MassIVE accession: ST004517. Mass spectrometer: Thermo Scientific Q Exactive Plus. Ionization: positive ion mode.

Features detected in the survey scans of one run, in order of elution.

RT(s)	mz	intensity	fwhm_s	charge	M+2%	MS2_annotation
812	110.0200	1.6e7	30	-	-
812	98.5120	1.2e7	29	-	-
812	616.4625	2.6e7	3	1	7
813	572.4362	6.0e7	3	1	7
814	528.4098	1.2e8	3	1	5
814	482.3599	7.5e6	5	1	-
814	511.3837	5.1e6	3	1	-	C26H55O9+
815	484.3838	2.1e8	3	1	5
815	467.3575	1.1e7	3	1	-	C24H51O8+
815	258.2428	1.1e7	8	1	-	C15H32NO2+
815	489.3392	9.7e6	4	1	-
815	281.2474	9.5e6	3	1	-	C18H33O2+
815	440.3580	2.3e8	3	1	4
815	423.3315	2.0e7	3	1	3
815	445.3133	1.7e7	3	1	-
815	702.4991	5.7e6	6	1	-
816	396.3319	3.2e8	3	1	3
816	352.3057	1.6e8	3	1	2
816	335.2791	5.4e7	3	1	3
816	401.2872	4.5e7	3	1	3
816	379.3053	4.1e7	3	1	3
816	308.2795	3.2e7	4	1	2
816	357.2611	2.0e7	3	1	-
816	291.2529	1.7e7	4	1	-
816	313.2349	7.8e6	3	1	-
817	434.3219	8.0e6	3	2	-
817	573.3033	5.3e6	5	1	5
817	322.2741	4.8e6	3	-	-
819	806.5830	4.9e6	3	1	12
819	356.2795	1.6e7	3	1	-
819	400.3057	1.3e7	3	1	-
819	444.3319	5.0e6	3	1	-
819	361.2349	4.9e6	3	-	-
820	762.5569	8.1e6	3	1	10
822	718.5309	1.6e7	3	1	9	C35H76NO13+
823	674.5047	3.5e7	3	1	9
823	464.3135	5.9e6	8	1	-	C23H47NO6P+
825	630.4785	6.7e7	3	1	8
826	586.4523	1.2e8	3	1	7
826	591.4077	5.2e6	3	1	-
826	569.4260	5.0e6	3	1	-
828	542.4257	2.5e8	3	1	6
828	547.3810	9.7e6	3	1	6
828	525.3992	8.5e6	3	1	-	C27H57O9+
828	297.2425	5.2e6	5	1	-	C18H33O3+
828	786.2019	4.8e6	2	1	13
829	434.3217	4.9e6	3	2	-
830	498.3996	3.2e8	3	1	5
830	503.3549	1.7e7	3	1	5
830	481.3732	1.5e7	3	1	5	C25H53O8+
830	380.3005	5.7e6	4	1	-
831	454.3734	5.0e8	3	1	4
831	459.3287	3.6e7	3	1	4
831	437.3470	2.9e7	3	1	-	C23H49O7+
831	762.5561	6.5e6	4	1	-
831	482.4044	4.9e6	3	1	-
832	584.4363	8.6e6	3	1	-	C29H62NO10+
832	424.3265	4.9e6	4	1	-
833	410.3472	3.5e8	3	1	3
833	415.3025	5.2e7	3	1	3
833	393.3207	3.5e7	3	1	3	C21H45O6+
833	718.5302	1.3e7	3	1	10
834	674.5041	2.3e7	4	1	9
834	540.4099	1.2e7	4	1	-
834	366.3213	1.2e8	3	1	3
834	349.2947	3.4e7	3	1	-
834	371.2766	1.6e7	3	1	-
835	630.4781	4.4e7	3	1	7
836	586.4518	8.0e7	4	1	7
836	322.2951	2.9e7	3	1	2	C17H40NO4+
836	496.3839	2.3e7	3	1	-
836	305.2685	1.8e7	3	1	-	C17H37O4+
836	524.3705	9.4e6	5	1	-	LPC 18:0, C26H54NO7P [M+H]+
836	327.2505	5.8e6	3	-	-
836	591.4072	5.5e6	4	1	-
837	283.2630	8.7e7	3	1	2
837	265.2525	1.3e7	3	1	-	C18H33O+
837	485.3555	5.3e6	4	2	-
837	542.4255	1.5e8	3	1	6
837	452.3579	3.2e7	3	1	-
837	547.3807	8.1e6	3	1	7
838	498.3994	2.0e8	3	1	5
838	503.3547	1.2e7	4	1	-
838	481.3731	8.1e6	3	-	-
838	463.3423	7.8e6	4	2	-
839	454.3733	3.2e8	3	1	4	C23H52NO7+
839	459.3285	3.6e7	3	1	5
839	437.3469	1.6e7	3	1	-
839	431.3153	1.3e7	3	1	10	C27H43O4+
840	410.3470	2.8e8	3	1	4	C21H48NO6+
840	366.3210	1.1e8	3	1	3
840	415.3023	4.4e7	3	1	3
840	349.2945	3.5e7	3	1	-
840	408.3315	3.1e7	3	1	-
840	393.3205	2.8e7	3	1	-
840	322.2949	2.0e7	4	1	-
840	371.2764	1.7e7	3	1	-
840	305.2683	1.6e7	4	1	-
840	327.2503	8.1e6	4	1	-
840	688.5196	6.1e6	6	1	10
840	98.5119	5.7e6	5	-	-
841	441.3291	1.2e7	4	2	-
841	512.3785	5.2e6	4	1	-
841	324.2894	2.4e8	3	1	2	C20H38NO2+
841	482.3234	2.4e7	4	1	5
841	346.2714	1.0e7	3	1	-	C20H37NNaO2+
841	820.5978	7.6e6	4	1	12
842	364.3054	1.2e7	3	1	-	C19H42NO5+
842	644.4934	9.9e6	5	1	9
842	419.3161	6.0e6	3	2	-
843	468.3527	7.7e6	3	1	-
844	776.5720	1.2e7	4	1	11
845	732.5458	2.7e7	3	1	11
845	600.4675	1.7e7	6	1	7
845	424.3266	6.3e6	3	1	-
846	524.3706	8.2e7	5	1	5
847	688.5199	5.0e7	3	1	9
848	546.3524	7.0e6	6	1	6
848	644.4937	1.1e8	3	1	8
848	649.4488	5.9e6	3	1	-
849	293.2474	8.3e6	3	1	-
851	600.4675	1.5e8	3	1	7
851	605.4229	7.8e6	3	1	6
852	556.4413	2.9e8	3	1	6
852	561.3965	1.5e7	3	1	5
852	539.4147	6.4e6	3	1	-
853	98.5119	5.8e6	23	-	-
853	642.4776	5.3e6	4	1	-
854	512.4148	3.5e8	4	1	6
854	517.3702	1.9e7	4	1	5
854	495.3885	9.8e6	4	1	-
855	732.5455	6.4e6	4	1	11
856	598.4515	1.1e7	3	1	-
856	468.3889	3.7e8	3	1	5
856	473.3441	4.1e7	3	1	4
856	451.3625	1.3e7	3	1	5
856	688.5194	1.2e7	4	1	10
856	466.3288	7.3e6	5	1	7	C23H48NO6P [M+H]+
856	496.4199	5.0e6	3	1	-
857	441.3722	2.0e7	4	1	6	C30H49O2+
857	554.4256	1.7e7	3	1	-
858	424.3628	2.8e8	3	1	4
858	429.3182	3.9e7	3	1	4
858	644.4934	2.1e7	3	1	8	C32H70NO11+
858	407.3364	1.9e7	3	1	4
858	452.3940	4.9e6	4	1	-
859	380.3368	6.5e7	3	1	3
859	600.4674	3.5e7	4	1	7
859	510.3994	2.6e7	3	1	-
859	363.3102	1.6e7	3	1	-
859	385.2921	1.0e7	3	1	3
860	556.4415	5.6e7	3	1	6	C28H62NO9+
861	512.4152	7.3e7	4	1	5
861	466.3735	2.6e7	4	1	-
861	517.3705	6.5e6	4	1	-	C26H54NaO8+
862	470.3503	5.3e6	4	2	-
863	468.3892	9.8e7	3	1	5
863	300.2897	1.3e7	3	1	-	Palmitoylethanolamide, C18H37NO2 [M+H]+
863	473.3445	1.1e7	4	1	4
863	336.3107	8.8e6	4	1	-	C18H42NO4+
863	319.2842	7.6e6	4	1	-	C18H39O4+
863	422.3475	2.1e7	3	1	-
863	448.3373	6.9e6	3	2	-
863	702.5355	5.5e6	6	1	10
863	526.3945	5.4e6	3	1	-
866	538.5188	8.6e6	21	-	-	Cer 34:1;O2, C34H67NO3 [M+H]+
866	482.3684	6.6e6	3	1	-
866	378.3213	5.2e6	4	1	-	C20H44NO5+
867	790.5880	5.9e6	4	1	11
868	438.3424	6.4e6	3	1	-
868	398.2324	5.8e6	3	1	-
869	746.5615	8.7e6	3	1	10
870	439.3572	5.1e6	3	1	5
871	702.5358	1.6e7	4	1	10
872	658.5095	3.1e7	4	1	8
873	326.3053	5.0e7	3	1	2
875	614.4833	4.7e7	3	1	8
875	491.3736	6.3e6	10	2	-
876	570.4568	7.7e7	4	1	7
878	526.4306	8.5e7	4	1	6
878	531.3860	6.8e6	4	1	6
879	568.4416	4.9e6	4	1	-
880	482.4049	8.0e7	4	1	5
880	487.3602	1.1e7	4	1	4
882	524.4152	6.4e6	3	1	-
882	614.4834	6.4e6	3	-	-
882	438.3788	6.0e7	3	1	4
882	443.3341	1.2e7	3	1	3
884	480.3893	4.9e6	4	1	-
885	394.3527	9.9e6	4	1	3
898	297.2788	2.4e7	3	1	2
898	628.4992	7.0e6	4	1	8
900	584.4730	1.2e7	4	1	7
902	540.4466	1.5e7	4	1	6
904	496.4206	1.2e7	4	1	5
907	452.3946	4.9e6	4	1	4
1083	226.9515	1.7e7	2	-	-
1084	118.0861	8.9e6	3	1	-
1084	144.9821	6.3e6	7	1	46
1085	110.0199	3.6e7	8	1	40
1085	111.0201	3.5e7	5	1	5
1085	98.5119	3.2e7	2	-	-
1085	113.9635	1.3e7	13	-	-
1085	99.5121	1.3e7	5	-	-
1085	139.9877	1.2e7	5	1	37
1085	182.9850	1.1e7	5	1	59
1085	89.5066	7.0e6	7	-	-
1085	100.5098	5.3e6	5	-	-
1087	98.5119	2.7e7	10	-	-
1087	154.9900	1.0e7	9	1	19
1102	98.5118	7.2e6	5	-	-
